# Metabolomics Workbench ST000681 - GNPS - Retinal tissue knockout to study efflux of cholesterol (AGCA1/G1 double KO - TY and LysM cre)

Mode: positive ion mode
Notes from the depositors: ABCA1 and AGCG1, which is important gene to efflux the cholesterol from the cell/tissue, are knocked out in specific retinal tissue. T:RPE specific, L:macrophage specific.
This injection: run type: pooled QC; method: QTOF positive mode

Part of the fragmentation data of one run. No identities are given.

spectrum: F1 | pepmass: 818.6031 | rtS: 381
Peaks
818.606 (94)
807.572 (2)
806.576 (3)
796.588 (100)
785.592 (2)
784.587 (1)
760.579 (1)
759.497 (1)
635.506 (1)
184.073 (46)
END

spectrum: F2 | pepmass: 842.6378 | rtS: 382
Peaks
842.641 (23)
834.605 (25)
784.588 (100)
184.073 (18)
END

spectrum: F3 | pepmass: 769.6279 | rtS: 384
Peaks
754.594 (2)
753.591 (2)
752.552 (9)
732.611 (1)
628.526 (3)
627.528 (3)
580.539 (100)
579.536 (34)
327.291 (1)
186.077 (2)
185.077 (4)
184.073 (16)
END

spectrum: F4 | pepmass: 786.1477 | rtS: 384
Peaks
784.088 (8)
769.589 (8)
580.542 (7)
186.078 (14)
185.076 (38)
184.073 (100)
125.000 (4)
86.097 (2)
END

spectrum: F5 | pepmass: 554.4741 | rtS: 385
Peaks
554.476 (18)
536.487 (3)
519.443 (100)
518.494 (2)
445.365 (37)
427.358 (4)
417.366 (9)
403.363 (9)
399.361 (4)
385.357 (6)
337.276 (12)
319.224 (2)
311.264 (2)
263.235 (2)
257.211 (19)
183.175 (2)
151.077 (3)
137.060 (4)
END

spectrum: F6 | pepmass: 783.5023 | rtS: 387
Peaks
781.079 (1)
773.591 (100)
766.578 (1)
756.553 (2)
734.576 (1)
185.077 (11)
184.073 (73)
125.001 (1)
END

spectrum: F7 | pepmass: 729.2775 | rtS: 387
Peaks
184.073 (100)
125.000 (3)
END

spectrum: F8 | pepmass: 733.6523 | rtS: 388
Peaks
731.277 (3)
729.593 (3)
715.606 (5)
186.077 (15)
185.076 (36)
184.073 (100)
125.000 (2)
END

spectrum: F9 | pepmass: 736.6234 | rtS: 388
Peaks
734.572 (31)
734.225 (3)
186.078 (9)
185.076 (20)
184.073 (100)
125.000 (2)
END

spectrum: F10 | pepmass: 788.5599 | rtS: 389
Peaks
788.569 (100)
784.587 (81)
729.485 (15)
605.495 (3)
186.077 (2)
185.075 (2)
184.073 (41)
146.983 (1)
125.000 (1)
END

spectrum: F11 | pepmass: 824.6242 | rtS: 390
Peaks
808.583 (7)
807.626 (100)
788.573 (6)
784.591 (2)
766.575 (58)
748.494 (6)
729.481 (1)
624.504 (5)
186.077 (1)
185.077 (4)
184.073 (38)
END

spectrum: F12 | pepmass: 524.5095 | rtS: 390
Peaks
506.494 (100)
488.479 (11)
264.275 (8)
254.241 (9)
250.259 (31)
236.236 (48)
END

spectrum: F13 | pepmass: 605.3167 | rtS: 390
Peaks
605.313 (100)
588.454 (2)
575.309 (28)
524.524 (4)
524.499 (3)
524.398 (5)
524.369 (2)
506.495 (31)
429.370 (3)
347.175 (6)
268.257 (2)
256.276 (2)
254.257 (2)
250.251 (15)
236.236 (32)
224.238 (3)
184.071 (2)
117.011 (11)
END

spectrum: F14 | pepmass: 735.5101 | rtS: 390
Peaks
733.229 (5)
732.613 (31)
497.345 (1)
185.076 (25)
184.073 (100)
125.000 (2)
END

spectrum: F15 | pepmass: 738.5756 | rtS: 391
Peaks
738.576 (15)
735.575 (100)
497.340 (1)
185.076 (14)
184.073 (69)
125.000 (1)
END

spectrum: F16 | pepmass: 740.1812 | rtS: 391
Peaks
738.586 (25)
735.572 (100)
599.510 (2)
186.077 (3)
185.074 (4)
184.073 (19)
END

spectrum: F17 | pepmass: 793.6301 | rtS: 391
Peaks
791.064 (4)
772.588 (52)
735.574 (9)
652.537 (5)
527.331 (2)
185.076 (12)
184.073 (100)
125.000 (2)
END

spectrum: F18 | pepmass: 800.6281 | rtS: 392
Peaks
796.591 (100)
790.576 (1)
782.562 (1)
768.591 (1)
760.582 (1)
742.574 (23)
580.540 (2)
186.078 (1)
185.077 (4)
184.073 (33)
END

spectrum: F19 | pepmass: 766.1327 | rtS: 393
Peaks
764.598 (96)
764.518 (2)
764.120 (1)
763.593 (1)
760.586 (13)
707.501 (3)
625.520 (100)
623.526 (1)
581.548 (3)
579.536 (23)
341.305 (4)
339.290 (2)
187.081 (1)
186.078 (4)
185.077 (5)
184.073 (33)
END

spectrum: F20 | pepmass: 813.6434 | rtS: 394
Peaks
804.595 (63)
768.591 (100)
760.595 (2)
746.591 (2)
186.077 (12)
185.076 (18)
184.073 (71)
END

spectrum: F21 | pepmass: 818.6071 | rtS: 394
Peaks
818.610 (100)
813.614 (19)
804.599 (2)
768.584 (4)
760.586 (81)
184.073 (28)
END

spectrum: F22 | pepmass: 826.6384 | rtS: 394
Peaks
826.641 (7)
818.612 (98)
813.612 (1)
768.592 (13)
760.587 (100)
184.073 (33)
END

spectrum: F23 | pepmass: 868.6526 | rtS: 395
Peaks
868.657 (18)
826.631 (22)
818.604 (100)
810.592 (79)
785.600 (1)
768.590 (38)
760.583 (95)
184.074 (25)
END

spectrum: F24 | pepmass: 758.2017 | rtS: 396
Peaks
756.205 (2)
740.615 (3)
739.613 (1)
185.076 (9)
184.073 (100)
125.000 (2)
END

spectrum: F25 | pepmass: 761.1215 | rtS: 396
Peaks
759.163 (11)
758.620 (5)
758.163 (3)
757.616 (1)
578.524 (2)
505.349 (1)
504.344 (1)
497.345 (3)
496.341 (3)
478.328 (1)
185.075 (28)
184.962 (4)
184.857 (5)
184.073 (100)
166.063 (1)
125.000 (10)
86.098 (4)
END

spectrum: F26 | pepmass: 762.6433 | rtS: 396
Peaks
760.589 (2)
760.165 (9)
579.525 (1)
498.347 (2)
497.341 (2)
496.342 (1)
186.077 (22)
185.075 (43)
184.960 (2)
184.073 (100)
125.000 (5)
86.097 (2)
END

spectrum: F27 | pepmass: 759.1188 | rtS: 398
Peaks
757.178 (2)
741.618 (2)
186.077 (5)
185.076 (21)
184.073 (100)
125.000 (2)
END

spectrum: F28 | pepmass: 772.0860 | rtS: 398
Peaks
770.136 (2)
762.594 (5)
761.588 (36)
760.585 (36)
759.604 (79)
758.622 (12)
724.497 (5)
723.492 (5)
600.505 (3)
599.502 (4)
578.526 (1)
577.521 (1)
504.340 (1)
186.077 (4)
185.076 (15)
184.073 (100)
146.982 (1)
125.000 (2)
END

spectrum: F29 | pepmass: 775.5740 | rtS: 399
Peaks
773.082 (2)
772.604 (100)
771.612 (20)
761.591 (10)
760.588 (13)
757.536 (3)
724.507 (1)
723.490 (2)
634.525 (23)
599.503 (1)
509.286 (3)
508.284 (2)
391.280 (18)
390.277 (21)
386.277 (47)
385.274 (40)
185.076 (3)
184.073 (18)
END

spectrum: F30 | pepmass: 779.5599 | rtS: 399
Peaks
775.550 (100)
772.603 (7)
761.600 (1)
760.576 (2)
757.544 (2)
720.530 (13)
638.555 (2)
634.529 (9)
610.535 (1)
596.539 (9)
577.512 (1)
504.345 (5)
478.328 (3)
391.278 (6)
390.277 (7)
386.277 (16)
385.275 (13)
184.074 (2)
END

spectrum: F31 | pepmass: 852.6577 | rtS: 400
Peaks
852.657 (24)
798.545 (1)
794.606 (100)
779.597 (36)
775.546 (12)
720.527 (8)
596.537 (4)
504.349 (2)
478.328 (1)
184.073 (15)
END

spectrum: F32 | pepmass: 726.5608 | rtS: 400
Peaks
700.530 (79)
682.502 (1)
585.524 (100)
559.508 (13)
460.284 (3)
390.276 (2)
366.267 (2)
365.264 (3)
364.262 (22)
363.280 (4)
362.275 (6)
361.272 (2)
337.274 (49)
330.276 (1)
279.267 (2)
266.284 (2)
END

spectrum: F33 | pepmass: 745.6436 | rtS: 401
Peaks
733.623 (100)
726.546 (4)
700.529 (1)
585.526 (2)
185.077 (2)
184.073 (82)
124.999 (1)
END

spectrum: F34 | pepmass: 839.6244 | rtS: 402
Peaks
839.626 (30)
834.603 (100)
781.586 (1)
651.529 (2)
524.373 (1)
185.076 (2)
184.073 (41)
125.000 (1)
END

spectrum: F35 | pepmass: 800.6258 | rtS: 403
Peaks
786.603 (81)
603.538 (3)
524.368 (4)
506.365 (1)
502.330 (2)
385.270 (2)
185.074 (2)
184.073 (100)
124.999 (4)
END

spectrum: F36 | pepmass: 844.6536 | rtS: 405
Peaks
844.646 (27)
836.617 (97)
786.600 (100)
184.073 (30)
END

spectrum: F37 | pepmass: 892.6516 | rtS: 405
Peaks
844.647 (20)
836.610 (30)
786.600 (100)
184.073 (12)
END

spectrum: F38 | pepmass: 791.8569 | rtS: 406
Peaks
750.548 (100)
732.534 (2)
718.581 (6)
651.537 (51)
609.526 (13)
577.520 (1)
484.285 (2)
464.315 (1)
390.277 (20)
387.293 (2)
361.275 (26)
292.304 (1)
187.082 (2)
186.078 (4)
185.077 (4)
184.074 (9)
END

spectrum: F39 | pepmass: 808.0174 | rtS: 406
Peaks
806.008 (4)
792.558 (64)
791.619 (78)
788.609 (12)
787.601 (28)
786.603 (16)
750.546 (42)
749.512 (100)
651.537 (76)
625.518 (73)
609.526 (4)
603.538 (17)
390.275 (3)
361.277 (3)
186.078 (3)
185.077 (4)
184.073 (33)
146.982 (10)
END

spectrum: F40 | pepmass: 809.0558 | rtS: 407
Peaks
807.075 (2)
792.560 (2)
791.637 (6)
788.611 (3)
787.611 (4)
786.603 (11)
773.512 (1)
750.516 (17)
749.514 (19)
651.543 (1)
649.516 (1)
626.523 (11)
625.520 (16)
604.542 (3)
603.537 (4)
184.074 (100)
146.982 (3)
125.001 (2)
END

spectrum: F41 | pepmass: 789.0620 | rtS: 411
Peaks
787.096 (3)
786.603 (3)
786.095 (2)
774.605 (2)
738.546 (18)
597.526 (2)
378.277 (3)
361.273 (5)
187.080 (2)
186.077 (19)
185.076 (33)
184.073 (100)
124.999 (3)
END

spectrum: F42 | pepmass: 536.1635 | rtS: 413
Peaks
536.164 (100)
519.136 (65)
503.115 (16)
415.053 (18)
415.016 (18)
344.972 (12)
299.083 (29)
299.060 (74)
239.095 (12)
167.056 (23)
149.047 (20)
73.048 (1)
END

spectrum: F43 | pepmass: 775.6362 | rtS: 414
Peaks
773.129 (4)
185.075 (12)
184.073 (100)
END

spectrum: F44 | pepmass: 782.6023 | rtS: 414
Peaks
776.609 (100)
776.533 (1)
775.610 (26)
723.494 (2)
635.540 (1)
627.535 (3)
599.499 (1)
387.290 (3)
186.077 (1)
185.076 (3)
184.073 (42)
END

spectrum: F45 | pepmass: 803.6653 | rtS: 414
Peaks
803.654 (15)
796.622 (100)
745.594 (13)
737.512 (2)
655.562 (1)
613.517 (2)
607.567 (2)
184.073 (34)
END

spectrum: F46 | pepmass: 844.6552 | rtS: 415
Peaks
844.647 (39)
803.655 (9)
796.622 (26)
786.602 (100)
745.596 (8)
184.073 (16)
END

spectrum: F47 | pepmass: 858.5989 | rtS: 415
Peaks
858.602 (28)
844.646 (32)
803.652 (2)
800.617 (5)
799.526 (3)
796.621 (6)
786.604 (100)
675.529 (2)
184.072 (11)
END

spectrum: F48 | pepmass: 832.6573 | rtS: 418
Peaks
812.621 (2)
774.599 (24)
773.510 (7)
771.632 (100)
745.570 (2)
649.521 (6)
630.549 (6)
629.544 (1)
604.538 (1)
529.345 (1)
528.349 (2)
507.364 (1)
506.357 (1)
184.073 (23)
END

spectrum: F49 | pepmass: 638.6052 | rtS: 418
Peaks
638.608 (100)
621.415 (1)
621.332 (4)
621.309 (16)
619.338 (1)
603.578 (1)
565.256 (3)
565.236 (7)
523.490 (1)
509.195 (4)
509.175 (7)
453.112 (5)
335.174 (1)
311.295 (20)
283.263 (16)
271.209 (1)
271.203 (1)
223.053 (2)
END

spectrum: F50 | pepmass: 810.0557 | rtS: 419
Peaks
808.021 (1)
786.600 (1)
746.608 (100)
605.546 (9)
604.543 (1)
184.073 (89)
124.999 (2)
END

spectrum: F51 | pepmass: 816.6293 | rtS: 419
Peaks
816.629 (100)
814.026 (1)
813.626 (1)
810.604 (26)
809.649 (1)
760.585 (8)
758.573 (2)
757.511 (4)
746.611 (2)
633.518 (1)
187.080 (1)
186.077 (3)
185.076 (3)
184.073 (12)
END

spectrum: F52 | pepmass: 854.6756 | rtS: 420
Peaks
818.610 (100)
816.627 (6)
796.618 (46)
795.612 (2)
762.594 (2)
760.596 (8)
759.530 (8)
635.546 (2)
629.550 (1)
184.073 (13)
END

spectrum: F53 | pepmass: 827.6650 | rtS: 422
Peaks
827.658 (45)
820.627 (100)
762.604 (80)
184.073 (37)
END

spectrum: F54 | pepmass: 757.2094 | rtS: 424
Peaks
752.561 (100)
734.544 (2)
611.540 (11)
534.522 (5)
516.515 (1)
512.321 (2)
392.292 (2)
390.283 (2)
389.303 (41)
364.261 (12)
363.290 (3)
361.278 (3)
279.267 (1)
266.285 (1)
264.268 (6)
184.073 (2)
END

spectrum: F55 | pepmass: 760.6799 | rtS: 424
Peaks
758.218 (6)
752.563 (4)
742.632 (10)
185.076 (30)
184.073 (100)
125.000 (3)
86.097 (1)
END

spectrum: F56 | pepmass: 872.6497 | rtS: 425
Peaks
872.652 (27)
822.637 (100)
822.565 (1)
814.626 (7)
764.607 (13)
763.610 (1)
763.526 (2)
762.594 (1)
639.534 (2)
184.073 (18)
END

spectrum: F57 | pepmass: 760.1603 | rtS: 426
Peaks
758.212 (4)
742.628 (6)
702.545 (6)
610.590 (4)
339.290 (2)
185.075 (19)
184.072 (100)
124.999 (3)
END

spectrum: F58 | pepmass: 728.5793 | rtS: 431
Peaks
720.560 (11)
587.539 (3)
579.537 (100)
392.292 (3)
390.276 (2)
339.291 (3)
337.275 (6)
327.291 (1)
296.298 (1)
253.252 (2)
END

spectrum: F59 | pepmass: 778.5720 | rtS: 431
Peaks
778.576 (73)
728.559 (57)
720.557 (14)
637.557 (31)
587.538 (9)
579.535 (100)
460.288 (2)
392.293 (11)
390.277 (7)
389.305 (4)
387.289 (4)
339.289 (11)
337.274 (22)
327.291 (1)
307.298 (2)
END

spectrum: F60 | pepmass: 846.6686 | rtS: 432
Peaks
846.661 (39)
838.635 (19)
788.617 (100)
184.073 (15)
END

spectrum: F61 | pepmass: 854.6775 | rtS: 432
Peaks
854.681 (4)
846.652 (31)
796.622 (15)
788.618 (100)
184.073 (14)
END

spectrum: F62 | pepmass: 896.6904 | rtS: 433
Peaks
896.685 (36)
854.674 (11)
846.653 (25)
838.635 (92)
811.666 (1)
796.624 (52)
788.618 (100)
184.073 (20)
END

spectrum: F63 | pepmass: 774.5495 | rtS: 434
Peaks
756.647 (3)
752.560 (93)
734.554 (6)
731.496 (24)
633.526 (7)
611.538 (33)
484.286 (4)
466.330 (4)
392.294 (51)
361.276 (84)
330.279 (3)
307.302 (9)
294.316 (12)
269.227 (4)
203.180 (5)
185.077 (14)
184.074 (100)
164.009 (2)
END

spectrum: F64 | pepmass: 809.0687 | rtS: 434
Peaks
785.662 (1)
774.645 (100)
774.507 (6)
752.560 (5)
750.568 (8)
749.564 (4)
748.561 (2)
731.502 (9)
633.520 (3)
626.573 (5)
625.569 (3)
624.571 (2)
611.540 (1)
361.274 (1)
185.077 (3)
184.073 (24)
END

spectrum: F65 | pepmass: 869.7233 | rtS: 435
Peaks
869.716 (23)
833.663 (2)
811.669 (100)
811.589 (2)
810.596 (5)
809.634 (42)
808.633 (11)
807.633 (5)
774.638 (21)
774.540 (6)
750.566 (7)
749.565 (3)
748.567 (1)
731.499 (2)
626.581 (3)
625.572 (3)
624.571 (2)
184.073 (26)
END

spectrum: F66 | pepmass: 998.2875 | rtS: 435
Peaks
998.286 (40)
970.721 (62)
963.252 (5)
952.709 (58)
869.715 (12)
869.643 (3)
811.664 (100)
809.640 (11)
808.635 (4)
646.613 (8)
628.605 (53)
610.595 (8)
445.120 (5)
429.094 (7)
371.100 (9)
355.069 (8)
264.270 (5)
262.254 (3)
END

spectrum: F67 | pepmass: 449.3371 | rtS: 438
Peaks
449.335 (14)
301.142 (100)
59.063 (44)
END

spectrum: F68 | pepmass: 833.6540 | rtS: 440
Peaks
833.659 (100)
814.634 (69)
775.660 (4)
774.578 (14)
673.579 (1)
650.584 (7)
185.076 (2)
184.073 (26)
END

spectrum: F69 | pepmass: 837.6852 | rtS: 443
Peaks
824.649 (100)
824.577 (1)
805.681 (2)
795.635 (1)
778.545 (13)
777.546 (1)
765.583 (1)
654.549 (7)
632.572 (1)
184.073 (23)
END

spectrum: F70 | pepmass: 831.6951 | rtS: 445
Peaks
831.692 (100)
829.045 (1)
821.653 (24)
813.688 (1)
773.651 (40)
772.625 (1)
762.577 (10)
638.586 (5)
184.073 (23)
END

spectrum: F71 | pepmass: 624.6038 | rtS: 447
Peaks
624.604 (12)
589.505 (3)
584.527 (11)
567.500 (1)
549.488 (100)
339.291 (7)
327.255 (1)
313.274 (7)
311.259 (6)
285.242 (5)
59.063 (2)
END

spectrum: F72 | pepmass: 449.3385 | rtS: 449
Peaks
449.339 (29)
429.377 (21)
429.325 (2)
429.250 (2)
429.223 (2)
383.327 (1)
301.143 (100)
300.182 (2)
177.086 (1)
165.090 (13)
59.063 (88)
END

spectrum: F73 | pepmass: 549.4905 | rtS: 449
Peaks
549.488 (100)
478.417 (1)
478.385 (14)
478.294 (1)
449.339 (30)
429.376 (14)
301.141 (57)
265.249 (1)
258.044 (1)
239.234 (1)
211.207 (2)
205.120 (2)
165.095 (3)
137.137 (1)
135.119 (2)
123.118 (1)
121.104 (2)
83.084 (1)
END

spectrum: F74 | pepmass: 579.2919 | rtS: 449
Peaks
579.292 (10)
567.491 (3)
549.488 (73)
478.386 (5)
449.376 (1)
449.341 (10)
429.372 (5)
429.234 (1)
429.212 (1)
313.271 (1)
301.141 (100)
300.191 (1)
END
